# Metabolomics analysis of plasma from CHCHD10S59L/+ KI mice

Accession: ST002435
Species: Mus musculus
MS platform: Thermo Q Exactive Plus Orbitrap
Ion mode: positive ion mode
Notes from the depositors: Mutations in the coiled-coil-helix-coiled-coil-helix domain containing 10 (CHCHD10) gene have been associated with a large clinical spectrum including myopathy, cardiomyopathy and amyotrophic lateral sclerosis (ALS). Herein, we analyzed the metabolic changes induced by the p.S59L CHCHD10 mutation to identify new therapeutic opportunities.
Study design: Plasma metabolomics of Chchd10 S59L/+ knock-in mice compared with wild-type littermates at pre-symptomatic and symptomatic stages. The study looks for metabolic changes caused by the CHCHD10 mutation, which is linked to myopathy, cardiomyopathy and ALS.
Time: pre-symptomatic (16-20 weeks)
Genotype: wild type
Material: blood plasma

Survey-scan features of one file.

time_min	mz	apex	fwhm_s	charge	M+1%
9.08	748.443	5.1e5	13	1	46
9.08	81.046	3.4e5	4	-	-
9.08	694.430	3.7e5	9	-	-
9.08	578.420	3.4e5	4	1	37
9.08	652.384	3.4e5	3	1	34
9.08	634.483	2.6e5	4	1	34
9.09	173.092	8.7e5	2	-	-
9.09	189.087	6.7e5	2	-	-
9.09	111.056	5.5e5	2	-	-
9.09	171.077	4.9e5	2	-	-
9.09	170.118	4.6e5	2	-	-
9.09	231.098	4.3e5	2	-	-
9.09	203.103	3.9e5	2	-	-
9.09	113.071	3.7e5	2	-	-
9.09	159.077	3.4e5	2	-	-
9.09	141.066	3.1e5	2	-	-
9.09	169.978	3.0e5	7	-	-
9.09	219.098	2.8e5	2	-	-
9.09	186.957	2.7e5	3	-	-
9.09	201.087	2.4e5	2	-	-
9.09	143.082	7.4e5	2	-	-
9.09	303.885	5.7e5	1	-	-
9.09	125.071	3.6e5	2	-	-
9.09	153.066	3.3e5	2	-	-
9.09	494.813	2.6e5	2	-	-
9.09	470.813	2.5e5	2	-	-
9.10	608.358	3.7e5	3	-	-
9.11	652.457	6.7e5	3	1	38
9.11	722.462	3.0e5	14	-	-
9.12	132.066	2.0e6	4	1	5
9.12	86.061	7.1e5	41	-	-
9.13	622.410	7.5e5	3	1	39
9.13	166.087	1.0e6	5	1	14
9.14	736.442	3.9e5	10	-	-
9.14	575.418	1.4e6	3	1	34
9.15	190.083	1.8e6	3	1	7
9.15	610.374	2.4e5	4	1	30
9.16	660.425	3.1e5	5	1	34
9.17	223.989	1.1e6	2	-	-
9.17	303.885	8.7e5	1	-	-
9.17	143.082	8.5e5	1	-	-
9.17	173.092	8.4e5	1	-	-
9.17	189.087	6.7e5	1	-	-
9.17	111.056	6.5e5	1	-	-
9.17	171.077	5.2e5	1	-	-
9.17	113.071	5.1e5	1	-	-
9.17	81.046	4.3e5	2	-	-
9.17	186.957	4.1e5	2	-	-
9.17	231.098	4.0e5	1	-	-
9.17	159.077	4.0e5	1	-	-
9.17	125.071	4.0e5	1	-	-
9.17	342.140	3.8e5	1	-	-
9.17	200.973	3.6e5	2	-	-
9.17	97.040	3.6e5	1	-	-
9.17	203.103	3.6e5	1	-	-
9.17	153.066	3.3e5	1	-	-
9.17	129.066	3.0e5	1	-	-
9.17	99.056	3.0e5	1	-	-
9.17	95.061	2.6e5	1	-	-
9.17	319.151	2.6e5	1	-	-
9.17	201.087	2.6e5	1	-	-
9.17	592.363	7.3e5	6	1	35
9.17	170.118	5.9e5	1	-	-
9.17	325.249	4.5e5	1	-	-
9.18	636.425	4.5e5	5	-	-
9.18	634.373	7.3e5	4	1	36
9.18	652.420	3.1e5	9	-	-
9.18	703.541	6.8e5	4	1	42
9.18	580.399	6.6e5	5	1	34
9.19	486.824	3.5e5	38	-	-
9.20	678.400	5.0e5	13	-	-
9.20	646.410	4.0e5	4	-	-
9.20	650.441	2.8e5	4	1	36
9.21	296.259	4.8e5	1	-	-
9.21	325.249	3.9e5	2	-	-
9.22	594.451	4.7e5	3	1	40
9.23	72.082	8.6e5	30	-	-
9.23	652.384	4.1e5	4	1	35
9.23	148.133	2.9e5	5	-	-
9.23	606.451	1.9e6	3	1	37
9.23	680.416	6.1e5	5	1	36
9.23	119.090	3.5e5	31	-	-
9.24	580.363	9.1e5	5	1	31
9.24	618.340	3.3e5	3	1	39
9.24	497.160	3.2e5	6	1	25
9.24	634.314	2.7e5	3	1	39
9.25	694.431	5.2e5	6	-	-
9.26	511.176	6.7e5	9	1	25
9.26	527.813	4.4e5	6	-	-
9.26	508.377	5.3e5	3	1	30
9.26	504.835	4.2e5	36	-	-
9.26	88.076	1.7e6	86	-	-
9.26	144.102	6.5e5	4	-	-
9.27	538.388	1.9e6	4	1	31
9.27	528.315	2.8e5	5	2	35
9.27	61.041	4.5e5	58	-	-
9.27	689.525	2.6e5	3	1	43
9.29	204.044	4.3e5	3	-	-
9.30	527.851	4.9e5	37	-	-
9.30	84.045	2.9e5	5	-	-
